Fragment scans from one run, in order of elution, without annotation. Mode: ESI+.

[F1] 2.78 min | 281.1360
281.1382 (100)
267.0518 (13)
264.1704 (4)
263.2500 (12)
263.0437 (5)
262.2265 (13)
245.2131 (17)
242.1711 (10)
233.0241 (11)
221.2184 (10)
220.0320 (12)
217.0861 (12)
193.8439 (9)
177.1638 (12)
141.0783 (7)
139.1139 (14)
124.0832 (13)
111.0607 (12)
109.1023 (11)
107.0899 (12)

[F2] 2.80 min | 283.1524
281.1446 (56)
267.1640 (25)
267.1198 (28)
266.2529 (16)
266.1799 (25)
265.2614 (22)
265.2319 (15)
265.1428 (41)
265.0629 (29)
264.2497 (30)
247.1743 (22)
237.1533 (23)
229.1156 (22)
225.1109 (36)
223.2198 (35)
218.1181 (13)
213.0978 (21)
207.0954 (29)
201.1317 (26)
201.0978 (21)
177.1713 (13)
169.0874 (37)
165.0895 (26)
165.0337 (12)
127.1106 (38)
113.1389 (33)
112.0891 (100)
107.0470 (34)

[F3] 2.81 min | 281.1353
281.1385 (100)
265.2476 (17)
265.1445 (51)
263.2305 (8)
247.9972 (7)
237.1484 (12)
236.1266 (44)
235.1092 (21)
225.1012 (12)
223.0917 (13)
205.1083 (21)
195.1700 (36)
182.0813 (16)
175.1096 (24)
173.0956 (20)
167.0640 (22)
123.0712 (22)
121.1031 (28)
112.0904 (22)
95.0022 (30)
93.0694 (24)

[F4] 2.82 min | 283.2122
283.2107 (100)
265.2523 (9)
265.1433 (22)
253.0449 (7)
247.2292 (4)
247.1336 (8)
225.1086 (5)
223.0734 (7)
211.1276 (6)
204.8632 (5)
199.2098 (8)
191.1326 (7)
189.1002 (6)
185.1614 (5)
183.1119 (4)
179.0557 (6)
176.0745 (4)
175.1013 (5)
171.1453 (7)
167.0356 (5)
160.1264 (6)
158.1243 (7)
149.1258 (6)
113.0940 (9)
112.0867 (30)
112.0537 (5)
112.0388 (6)
109.0976 (8)

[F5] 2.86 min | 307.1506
291.1404 (100)
290.1304 (75)
272.1198 (71)
271.1500 (98)
251.2037 (75)
249.0864 (83)
249.0589 (24)
239.0752 (80)
238.1361 (85)
237.0597 (80)
225.1297 (81)
197.1203 (32)
186.1126 (80)
183.1071 (71)
151.1046 (70)

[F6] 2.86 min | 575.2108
575.2174 (100)
572.3348 (22)
468.0763 (21)
399.0899 (12)
391.7149 (20)
382.0107 (13)
367.1837 (16)
366.1458 (21)
366.0972 (13)
366.0624 (14)
365.1368 (43)
352.1502 (15)
337.1132 (33)
337.0911 (45)
313.1509 (13)
307.1703 (13)
307.0818 (20)
290.0689 (13)
261.1006 (21)
261.0422 (15)
245.1160 (12)
243.1660 (16)
243.1210 (16)
197.0968 (13)
197.0798 (13)
160.0911 (16)
157.1021 (12)
149.0459 (14)

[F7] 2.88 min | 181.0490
181.0471 (100)
154.0573 (8)
135.1181 (8)

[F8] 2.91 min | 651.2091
379.1960 (5)
369.1878 (6)
367.2141 (9)
365.1179 (6)
352.1729 (5)
339.1725 (6)
339.1044 (6)
339.0774 (6)
338.0983 (20)
338.0698 (11)
338.0206 (6)
337.1501 (5)
337.1030 (100)
337.0404 (6)
336.9754 (5)
335.1505 (6)
335.0874 (5)
311.1566 (5)
311.1159 (5)
310.1526 (5)
308.1382 (11)
303.0711 (5)
289.1590 (8)
273.0618 (5)
267.1548 (5)
252.7907 (5)
181.0538 (8)
115.0349 (5)

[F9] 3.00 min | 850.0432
850.0459 (19)
809.0009 (9)
808.9549 (11)
808.0011 (100)
807.9433 (30)
807.8688 (7)
807.7823 (10)
723.2500 (7)
676.0041 (8)
675.9764 (8)
656.9230 (6)
587.2513 (7)
583.9824 (8)
565.2129 (7)
517.1736 (6)
429.9285 (7)
411.1375 (9)
410.1654 (6)
367.1371 (7)
353.1402 (7)
319.9347 (11)
302.1432 (6)
295.1531 (9)
267.0633 (10)
263.1599 (14)
250.1103 (8)
232.9099 (8)
167.1119 (7)

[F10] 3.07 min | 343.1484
341.2657 (5)
341.1838 (7)
341.1650 (7)
327.1635 (6)
327.1276 (6)
325.2099 (9)
325.1110 (8)
324.2116 (8)
309.1575 (5)
306.1683 (9)
305.1777 (10)
297.1186 (5)
290.1926 (6)
279.1780 (10)
235.0593 (6)
227.1620 (5)
219.0837 (6)
206.1207 (8)
179.1101 (6)
177.0894 (13)
177.0518 (7)
163.0759 (100)
133.0767 (6)
127.0758 (8)
108.0747 (6)
106.0235 (6)
105.0373 (25)
99.0413 (8)

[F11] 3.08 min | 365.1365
363.1822 (100)
363.0679 (65)
349.1752 (99)
347.2030 (52)
345.1925 (46)
324.9944 (67)
318.1087 (56)
303.1297 (62)
283.1584 (53)
283.0491 (63)
261.1126 (67)
255.0701 (57)
247.0938 (57)
243.0987 (53)
207.1330 (53)
195.1027 (62)
189.1000 (49)
181.0556 (68)
179.0076 (71)
177.0605 (82)
171.1154 (57)
169.0418 (54)
165.0959 (92)
164.0748 (56)
157.1145 (67)
139.1174 (90)
121.0992 (58)
105.0318 (68)

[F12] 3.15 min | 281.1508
281.1491 (83)
263.2396 (10)
259.0670 (19)
245.1589 (12)
245.0818 (15)
235.1344 (16)
229.1106 (9)
225.0460 (10)
215.0635 (10)
193.0257 (10)
188.1077 (11)
187.1138 (61)
187.0895 (20)
181.1352 (9)
181.0578 (10)
161.0990 (39)
161.0711 (9)
159.1164 (12)
147.0764 (27)
147.0564 (10)
145.0637 (12)
134.0648 (23)
133.0696 (12)
121.0632 (14)
108.0522 (14)
107.0488 (100)
107.0230 (18)
96.0429 (9)

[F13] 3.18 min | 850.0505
850.0424 (25)
809.0021 (26)
808.0123 (100)
807.8371 (6)
675.9572 (6)
675.8774 (6)
673.2548 (6)
656.7912 (9)
589.2580 (7)
583.9549 (9)
581.9846 (6)
560.1821 (7)
484.2405 (7)
469.9588 (5)
451.9639 (7)
439.1736 (10)
431.0793 (5)
425.1835 (6)
419.1019 (7)
411.9339 (6)
409.1693 (5)
405.1829 (7)
343.0396 (6)
299.9234 (8)
245.1406 (7)
230.8978 (7)
210.9212 (5)
161.0650 (6)

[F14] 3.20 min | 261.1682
245.1415 (99)
244.1647 (26)
244.1359 (32)
243.1502 (59)
229.0554 (29)
225.1204 (22)
224.0833 (26)
183.1331 (100)
127.0691 (43)
95.0853 (35)

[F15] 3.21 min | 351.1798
351.1831 (100)
349.1979 (9)
349.1584 (12)
337.1658 (5)
311.0590 (7)
293.1292 (7)
287.2019 (7)
265.1168 (9)
251.1729 (6)
245.1605 (7)
243.1855 (7)
227.0759 (7)
221.1365 (11)
210.0353 (5)
205.0567 (9)
201.0762 (7)
181.1251 (10)
178.0748 (8)
174.9692 (10)
173.0917 (8)
169.0606 (5)
167.0886 (8)
167.0701 (9)
149.0530 (13)
148.0313 (7)
127.1164 (10)
100.0532 (10)
95.0896 (8)

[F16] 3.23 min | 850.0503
850.0403 (26)
848.2589 (10)
809.0065 (35)
807.9960 (100)
807.8760 (9)
675.9695 (29)
570.9501 (8)
567.3137 (9)
563.9435 (17)
543.9711 (9)
537.2683 (8)
521.1671 (9)
431.9606 (10)
425.2107 (8)
417.0564 (11)
394.0891 (10)
388.9672 (9)
359.9334 (8)
339.9411 (15)
337.9418 (8)
317.9342 (17)
297.9259 (9)
288.0051 (8)
248.9276 (8)
245.9180 (8)
243.9657 (11)
236.9477 (16)
236.8654 (10)

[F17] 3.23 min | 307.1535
307.1528 (100)
305.2445 (14)
305.1571 (10)
305.1299 (13)
305.0924 (13)
289.1583 (12)
285.0350 (17)
285.0043 (16)
270.1948 (8)
249.1396 (11)
227.1222 (14)
226.1203 (12)
225.1084 (15)
222.2763 (4)
207.1348 (20)
178.9894 (11)
169.1220 (8)

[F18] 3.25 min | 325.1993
325.2004 (100)
323.1780 (8)
323.1221 (6)
309.1891 (6)
308.2114 (6)
291.1934 (8)
285.1268 (7)
276.0988 (6)
272.0716 (6)
245.1066 (8)
231.1331 (6)
217.0096 (4)
205.1086 (7)
199.0532 (7)
194.1302 (6)
185.1342 (5)
185.0905 (6)
181.0497 (24)
180.9936 (5)
173.0999 (5)
165.0873 (6)
155.1027 (6)
153.1318 (8)
149.0554 (8)
143.1006 (6)
141.0972 (6)
121.0627 (6)
83.0693 (7)

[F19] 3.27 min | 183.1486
183.1517 (100)
165.0898 (14)
164.1222 (7)
156.1327 (41)

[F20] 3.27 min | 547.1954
547.1998 (4)
485.1325 (4)
405.0734 (6)
339.2361 (4)
339.1709 (6)
339.1072 (5)
339.0727 (4)
338.1973 (5)
338.1078 (27)
337.9874 (4)
337.1964 (4)
337.1554 (10)
337.1006 (100)
337.0271 (9)
335.1372 (8)
286.0424 (4)
269.0999 (4)
266.0212 (6)
249.0579 (4)
234.0798 (6)
233.1144 (4)
233.0739 (18)
197.0845 (6)
182.0632 (4)
181.0640 (6)
181.0376 (6)
165.0910 (4)
151.0647 (6)

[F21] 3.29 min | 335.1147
333.1304 (24)
319.1633 (31)
316.2150 (26)
295.0347 (24)
287.0720 (21)
285.0571 (52)
274.1622 (24)
271.0509 (27)
267.2155 (27)
267.0565 (90)
267.0135 (25)
257.1559 (33)
243.1234 (32)
230.0657 (100)
207.0342 (21)
200.0364 (26)
198.0843 (27)
197.0019 (26)
196.9657 (30)
183.9981 (23)
179.0029 (65)
167.1020 (32)
162.0802 (21)
160.9769 (42)
156.0994 (23)
151.0787 (22)
133.0631 (22)
105.0342 (100)

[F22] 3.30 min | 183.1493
183.1464 (100)
159.9704 (6)
156.1384 (36)
105.0327 (9)
97.0641 (7)

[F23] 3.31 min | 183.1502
179.1188 (36)
166.0878 (42)
165.0967 (47)
161.1043 (52)
156.1402 (100)
140.1257 (42)
139.1141 (36)
137.1001 (28)
123.0882 (40)
122.0923 (39)
113.0477 (49)
77.0052 (49)

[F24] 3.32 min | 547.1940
545.3282 (3)
530.1268 (3)
529.2220 (3)
493.1702 (3)
377.9606 (3)
367.0721 (3)
363.1166 (3)
355.1870 (3)
340.1018 (3)
338.1054 (26)
337.1056 (100)
337.0211 (5)
335.1822 (4)
329.1702 (3)
329.1433 (3)
323.0344 (3)
294.1526 (3)
292.1491 (4)
279.0879 (4)
253.1060 (3)
247.0435 (3)
234.0838 (4)
233.0838 (11)
233.0531 (6)
227.0049 (3)
189.1119 (5)
178.1263 (3)
161.0550 (4)

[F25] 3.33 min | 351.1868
351.1850 (100)
349.2037 (11)
349.1663 (32)
339.2099 (13)
323.1714 (13)
297.1790 (16)
297.1471 (14)
291.1541 (16)
283.0739 (20)
275.1385 (11)
272.1434 (11)
267.0780 (11)
259.0905 (15)
245.1897 (15)
235.1709 (12)
235.0683 (18)
195.0956 (20)
191.1054 (12)
183.0857 (14)
180.1010 (14)
163.0346 (17)
158.1173 (18)
143.1075 (20)
139.0849 (24)
106.0668 (20)
104.0516 (12)
98.1059 (19)
95.0849 (15)

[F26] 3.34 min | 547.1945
544.1962 (6)
501.1227 (6)
459.1926 (7)
416.2622 (7)
384.1500 (6)
365.1365 (6)
357.0167 (5)
342.1927 (6)
339.1009 (11)
338.0960 (18)
338.0497 (5)
337.1726 (7)
337.1055 (100)
337.0312 (5)
319.2219 (5)
313.1644 (6)
305.1459 (6)
305.0829 (6)
301.1465 (7)
301.1219 (7)
278.1198 (9)
267.1596 (6)
263.0873 (6)
235.0719 (8)
233.0785 (15)
209.1501 (5)
166.9095 (7)
164.9310 (5)

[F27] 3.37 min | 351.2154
351.2157 (100)
349.2120 (4)
349.1515 (3)
347.6574 (3)
333.2000 (7)
333.1786 (7)
333.1495 (3)
321.1168 (3)
314.2737 (4)
307.1255 (3)
289.2319 (5)
287.2050 (3)
275.1734 (3)
273.1538 (5)
263.1266 (5)
243.0679 (3)
235.0517 (5)
234.1146 (3)
233.1130 (4)
227.1179 (3)
219.0281 (3)
217.0439 (3)
197.1176 (4)
197.0728 (3)
173.0923 (3)
141.0799 (3)
127.0891 (5)
120.0713 (4)

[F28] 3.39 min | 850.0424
850.0374 (21)
809.0080 (15)
808.9620 (18)
807.9993 (100)
807.8688 (11)
675.9648 (12)
611.1620 (6)
563.9601 (7)
543.9766 (6)
543.9457 (7)
501.0128 (7)
451.2159 (7)
449.1429 (7)
440.9922 (6)
387.0576 (9)
386.2240 (8)
371.1397 (6)
317.9656 (8)
301.1294 (7)
293.1236 (7)
290.1764 (6)
271.0611 (6)
269.9410 (6)
245.9245 (7)
243.1515 (6)
226.9200 (6)
195.0992 (6)
157.0993 (7)

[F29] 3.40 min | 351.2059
349.2014 (75)
347.1685 (44)
336.1898 (50)
332.2233 (66)
327.1212 (43)
315.0944 (49)
313.2496 (61)
293.1241 (58)
293.0962 (50)
289.1448 (54)
285.0539 (47)
277.1509 (58)
249.1664 (42)
235.0956 (100)
234.1203 (45)
202.9991 (72)
195.0687 (59)
177.1230 (46)
173.0978 (52)
171.1206 (42)
161.1000 (58)
160.1182 (56)
149.1363 (61)
149.0754 (43)
122.1022 (73)
113.0748 (64)
111.0799 (58)
85.0540 (42)

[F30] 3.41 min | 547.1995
498.1810 (5)
379.2183 (5)
365.2010 (5)
353.1124 (5)
349.1026 (5)
338.1073 (21)
337.1582 (5)
337.1031 (100)
337.0471 (8)
336.1869 (5)
335.1763 (8)
329.0643 (5)
323.1878 (6)
323.1566 (5)
315.1642 (5)
305.1457 (7)
283.0096 (7)
279.1801 (5)
278.1066 (6)
255.0573 (6)
249.1133 (5)
233.2455 (6)
233.0865 (18)
233.0706 (11)
232.9971 (7)
217.0940 (6)
193.1295 (6)
167.1031 (7)

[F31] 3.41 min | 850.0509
809.0213 (35)
807.9974 (100)
807.8716 (11)
807.8310 (12)
676.0004 (17)
675.9568 (15)
640.8020 (8)
640.2632 (9)
637.9960 (10)
569.1973 (8)
550.2214 (8)
524.2184 (8)
471.9554 (10)
437.1780 (8)
431.9618 (17)
421.2769 (9)
411.9099 (9)
408.2000 (9)
366.9577 (10)
359.8097 (10)
336.2203 (8)
329.9714 (8)
299.9270 (14)
267.0939 (9)
264.1392 (8)
227.9224 (8)
219.0495 (8)
107.0860 (10)

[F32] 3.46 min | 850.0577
850.0493 (47)
809.0288 (22)
809.0035 (19)
808.0038 (100)
807.8802 (13)
806.9387 (7)
675.9575 (7)
672.1882 (8)
655.9879 (7)
543.9121 (9)
422.2049 (7)
407.2139 (6)
405.9949 (7)
403.1539 (8)
322.1469 (7)
320.9046 (9)
319.9331 (10)
313.1802 (7)
309.1039 (6)
267.0064 (9)
265.1058 (7)
250.9025 (9)
193.0913 (7)
186.0145 (6)
180.0681 (6)
131.0555 (7)
91.0565 (8)
76.9523 (8)

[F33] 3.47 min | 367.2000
365.1380 (100)
365.0582 (9)
349.2109 (10)
331.1884 (13)
331.1566 (8)
309.1513 (6)
308.1586 (7)
305.1974 (6)
284.1619 (6)
280.9611 (8)
262.9961 (6)
247.0551 (7)
235.1387 (6)
231.0500 (8)
227.1170 (8)
226.1034 (6)
225.0682 (10)
195.0889 (6)
183.0979 (9)
178.1289 (6)
169.0833 (6)
165.0914 (8)
151.0632 (6)
137.1347 (6)
109.0670 (10)
95.1171 (10)
95.0833 (12)
93.0665 (13)

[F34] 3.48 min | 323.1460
321.1756 (51)
321.1387 (69)
318.0541 (37)
307.1078 (35)
306.1940 (100)
305.1423 (90)
299.1046 (77)
290.1248 (76)
289.1840 (55)
288.1658 (72)
287.1252 (47)
283.2529 (56)
279.1868 (74)
272.0743 (43)
263.1558 (40)
240.1634 (66)
229.1539 (44)
223.2310 (35)
223.1501 (45)
209.1418 (58)
203.1051 (43)
188.1201 (78)
181.1212 (54)
181.0770 (50)
177.0954 (50)
168.1132 (47)
165.1194 (51)
165.0955 (35)

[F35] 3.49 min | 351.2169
349.2024 (100)
349.1801 (66)
349.1195 (27)
333.2119 (25)
333.1645 (29)
332.2033 (16)
327.3709 (24)
327.1433 (24)
311.1464 (26)
309.1214 (17)
305.0939 (31)
303.1484 (20)
291.1189 (29)
289.2173 (27)
282.0882 (27)
268.9365 (6)
267.0972 (10)
229.1193 (26)
214.1119 (33)
207.0521 (25)
201.1292 (28)
183.0966 (19)
159.0948 (29)
124.0525 (44)
115.0338 (32)
99.0407 (29)

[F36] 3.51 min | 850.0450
850.0575 (53)
847.3055 (9)
809.9790 (8)
808.9899 (20)
808.9597 (21)
807.9964 (100)
807.8927 (15)
655.8601 (9)
543.9667 (10)
523.9130 (12)
503.1655 (8)
463.2599 (11)
453.2313 (8)
451.2508 (13)
437.2538 (14)
355.8864 (8)
339.1819 (8)
327.2052 (9)
319.9251 (13)
299.9021 (8)
290.9308 (8)
282.0105 (10)
247.0708 (9)
213.1303 (8)
209.1504 (8)
206.9202 (8)
181.0548 (9)
175.9849 (13)

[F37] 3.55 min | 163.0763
163.0728 (100)
136.6608 (9)
105.0303 (21)

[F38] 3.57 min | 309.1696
307.0700 (52)
293.2426 (29)
292.2292 (100)
292.1461 (29)
292.0878 (28)
291.1927 (54)
289.1908 (54)
287.0547 (33)
285.0479 (39)
275.2009 (42)
273.1857 (27)
265.1273 (35)
247.1584 (31)
243.0926 (33)
219.1463 (32)
211.1558 (35)
209.1237 (31)
181.0454 (34)
172.1307 (33)
171.1182 (34)
171.0758 (52)
171.0228 (30)
169.0199 (37)
165.1365 (33)
161.0647 (53)
129.0849 (28)
123.0804 (33)
117.0693 (36)

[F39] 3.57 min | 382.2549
382.2552 (100)
367.1826 (10)
366.1601 (11)
363.2064 (11)
362.2588 (9)
337.0535 (10)
304.1543 (10)
303.1552 (11)
297.0948 (9)
295.0933 (10)
291.0346 (12)
290.1974 (33)
262.2200 (15)
238.0728 (12)
234.1651 (11)
211.1156 (8)
209.1098 (9)
203.0763 (8)
195.1269 (12)
187.1106 (11)
183.0961 (9)
172.1450 (10)
165.0921 (8)
154.1185 (11)
145.0997 (11)
135.0855 (9)
133.0750 (9)
127.0685 (10)

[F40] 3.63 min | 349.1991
347.2437 (89)
347.1717 (100)
347.1367 (73)
332.1472 (69)
313.1545 (92)
312.1781 (71)
295.1712 (71)
295.0983 (92)
293.2031 (73)
279.1598 (71)
274.1804 (75)
273.1073 (67)
269.1141 (81)
249.1238 (68)
247.1724 (100)
217.1413 (71)
211.1269 (77)
207.1320 (67)
203.1078 (76)
197.1098 (68)
194.1146 (72)
175.1419 (85)
172.0567 (76)
164.1538 (67)
163.0461 (97)
127.0785 (68)
122.0530 (92)
97.1012 (83)

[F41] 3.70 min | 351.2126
351.2116 (100)
349.1844 (17)
349.1329 (5)
333.1443 (3)
325.1806 (3)
314.1636 (3)
307.1788 (3)
307.1305 (4)
304.1984 (4)
292.1935 (7)
289.1787 (4)
280.1792 (4)
279.1472 (4)
277.1096 (4)
249.0403 (3)
215.1779 (4)
215.1495 (4)
205.1272 (4)
200.1061 (5)
195.0966 (3)
183.1129 (6)
181.0492 (6)
170.1086 (5)
154.1157 (3)
151.1064 (3)
151.0648 (5)
141.0934 (4)
127.1027 (5)

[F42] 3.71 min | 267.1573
251.2015 (100)
243.0484 (44)
233.1207 (28)
231.2254 (71)
231.1017 (46)
227.0774 (58)
226.7588 (33)
221.1051 (51)
213.0187 (65)
212.0995 (29)
207.1442 (47)
207.0901 (71)
183.0718 (57)
183.0503 (52)
181.1206 (58)
155.0983 (73)
151.1015 (42)
151.0573 (63)
149.0833 (47)
147.0334 (65)
91.0551 (82)

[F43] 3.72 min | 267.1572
267.1537 (100)
265.0964 (16)
263.1200 (15)
250.1551 (13)
249.9321 (5)
249.1455 (15)
248.1071 (15)
247.0838 (19)
240.0274 (13)
237.1612 (15)
213.1160 (16)
203.1517 (18)
183.1080 (14)
179.1142 (17)
178.1223 (14)
177.0994 (15)
170.0427 (13)
165.1224 (13)
150.8404 (22)
147.0869 (4)
95.0916 (17)

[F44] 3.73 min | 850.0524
850.0499 (62)
809.0076 (17)
808.0037 (100)
807.8617 (17)
695.9434 (10)
676.0045 (12)
675.9697 (10)
583.9696 (9)
571.2200 (8)
563.9728 (14)
544.1989 (8)
507.2585 (8)
471.9344 (7)
441.9664 (8)
431.9407 (11)
391.1305 (9)
313.0583 (12)
301.1115 (10)
275.9673 (12)
261.0765 (7)
248.9189 (8)
236.9097 (8)
227.9299 (10)
198.0841 (9)
195.0987 (9)
184.1223 (9)
181.0985 (8)
105.0670 (9)

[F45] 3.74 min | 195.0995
195.0973 (100)
164.0429 (7)
151.1102 (5)
151.0937 (7)
136.0847 (4)
135.1200 (4)
97.0245 (3)

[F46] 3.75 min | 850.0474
850.0432 (69)
808.9991 (22)
808.0154 (100)
675.9897 (22)
593.2083 (13)
584.8957 (11)
567.1549 (10)
523.9608 (13)
469.2109 (10)
449.2584 (10)
449.1301 (11)
435.1521 (11)
411.9389 (13)
383.2056 (12)
367.1815 (12)
364.2101 (10)
360.9324 (11)
292.1107 (12)
267.1715 (9)
258.9543 (10)
249.1537 (11)
232.9281 (12)
229.0722 (9)
228.9196 (11)
227.9425 (12)
212.8976 (10)
163.0850 (11)
147.1180 (12)

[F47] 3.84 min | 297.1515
297.1529 (63)
295.1887 (90)
295.1519 (31)
280.1158 (15)
279.1649 (19)
279.1265 (27)
275.2573 (28)
271.0739 (18)
261.1306 (21)
260.1470 (17)
245.1505 (17)
239.2390 (30)
239.2086 (16)
237.0972 (17)
234.1324 (13)
210.1275 (17)
209.1149 (100)
209.0925 (34)
205.0628 (28)
199.1031 (16)
183.1317 (26)
182.1393 (21)
181.1282 (18)
171.0780 (17)
153.0923 (19)
121.0654 (18)
99.0716 (19)
94.0654 (13)

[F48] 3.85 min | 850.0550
850.0498 (40)
808.9868 (10)
808.0004 (100)
676.0176 (8)
669.2408 (6)
563.9368 (6)
551.2979 (8)
525.9629 (7)
523.9317 (7)
495.2267 (6)
451.9599 (8)
450.1564 (7)
431.9602 (6)
377.9908 (6)
363.1463 (6)
359.9020 (7)
357.2071 (6)
341.1938 (7)
320.9245 (9)
319.9369 (7)
314.1937 (10)
299.1654 (8)
291.1202 (8)
215.1647 (6)
213.1109 (6)
165.0857 (15)
161.1056 (7)
156.0919 (8)

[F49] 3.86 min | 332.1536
330.2690 (80)
330.2310 (35)
315.1194 (18)
312.2624 (14)
298.1132 (14)
296.1993 (18)
295.2231 (24)
295.1767 (19)
279.1727 (15)
277.2149 (16)
241.1938 (17)
225.9575 (17)
215.0767 (12)
209.1173 (38)
198.1533 (14)
169.0959 (22)
167.0922 (14)
150.0555 (21)
149.0602 (100)
149.0083 (33)
144.1453 (20)
144.1323 (16)
143.1082 (12)
142.1559 (22)
119.0413 (13)
107.0619 (12)
105.0641 (14)
105.0307 (16)

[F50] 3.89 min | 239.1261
239.1237 (100)
223.1342 (7)
221.1482 (17)
179.1106 (11)
175.1593 (5)
175.1164 (12)
163.1137 (13)
163.0681 (14)
139.0772 (12)
109.0987 (9)
109.0619 (10)
107.0461 (6)
94.0683 (6)
83.0844 (9)

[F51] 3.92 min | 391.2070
391.2119 (100)
389.1838 (30)
389.1573 (17)
373.2241 (73)
357.1884 (9)
356.2166 (14)
355.2180 (40)
333.2259 (7)
333.1751 (8)
311.2296 (8)
301.1711 (7)
281.1422 (8)
275.2097 (7)
273.1902 (9)
249.1173 (7)
249.0935 (9)
245.1282 (18)
231.1154 (13)
217.1525 (7)
214.1339 (8)
213.1004 (7)
187.1361 (10)
161.0877 (8)
157.1028 (8)
157.0824 (10)
125.0745 (9)
120.0857 (9)
81.0706 (9)

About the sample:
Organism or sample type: Homo sapiens
Mass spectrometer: maXis
Material: skin swab
Clinical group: deceased
Method: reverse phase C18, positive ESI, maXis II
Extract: 80% methanol
Treatment: decomposition of donor body outdoors
Dataset: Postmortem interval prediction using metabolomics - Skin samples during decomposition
